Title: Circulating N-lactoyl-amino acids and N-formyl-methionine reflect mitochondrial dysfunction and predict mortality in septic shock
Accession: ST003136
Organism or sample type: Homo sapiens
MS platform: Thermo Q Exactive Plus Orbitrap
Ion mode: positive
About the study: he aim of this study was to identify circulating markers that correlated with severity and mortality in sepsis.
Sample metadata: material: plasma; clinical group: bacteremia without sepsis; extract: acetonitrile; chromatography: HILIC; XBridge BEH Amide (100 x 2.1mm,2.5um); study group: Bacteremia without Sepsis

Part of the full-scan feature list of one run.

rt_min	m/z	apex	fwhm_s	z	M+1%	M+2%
14.68	396.916	1.2e5	45	1	22	-
14.68	348.326	1.1e5	6	-	-	-
14.68	339.038	1.1e5	45	-	-	-
14.68	346.310	9.6e4	6	-	-	-
14.68	315.068	9.5e4	31	1	19	21
14.68	223.045	9.2e4	61	-	-	-
14.68	457.161	6.8e4	65	-	-	-
14.68	219.175	5.9e4	4	-	-	-
14.68	332.331	5.4e4	10	-	-	-
14.68	277.072	5.3e4	62	-	-	-
14.68	337.049	5.0e4	27	-	-	-
14.68	303.087	4.7e4	60	-	-	-
14.68	342.975	4.1e4	39	-	-	-
14.68	329.031	3.7e4	47	-	-	-
14.68	154.061	3.4e4	36	-	-	-
14.68	318.060	3.2e4	40	-	-	-
14.68	345.098	3.2e4	60	-	-	-
14.72	230.248	3.6e5	6	1	15	-
14.72	242.284	4.1e4	6	-	-	-
14.74	270.279	4.9e4	8	-	-	-
14.74	228.269	3.2e4	6	-	-	-
14.76	97.076	9.5e4	28	-	-	-
14.76	391.961	9.4e4	56	1	24	-
14.76	272.295	4.0e4	5	-	-	-
14.78	202.217	1.7e5	5	-	-	-
14.78	174.185	4.9e4	10	-	-	-
14.80	190.107	4.4e4	216	-	-	-
14.80	205.170	3.4e4	14	-	-	-
14.93	191.154	1.5e5	16	1	12	-
14.93	165.139	8.2e4	10	-	-	-
14.96	375.099	7.2e4	68	1	15	-
14.96	360.128	5.5e4	66	-	-	-
14.98	400.888	8.9e4	55	-	-	-
14.98	630.549	3.2e4	17	1	43	-
15.00	130.159	5.5e5	8	-	-	-
15.00	137.107	3.0e5	12	1	10	-
15.00	177.139	2.2e5	9	1	11	-
15.02	120.081	2.0e5	12	1	11	-
15.02	185.165	4.5e4	6	-	-	-
15.11	136.112	4.3e4	9	-	-	-
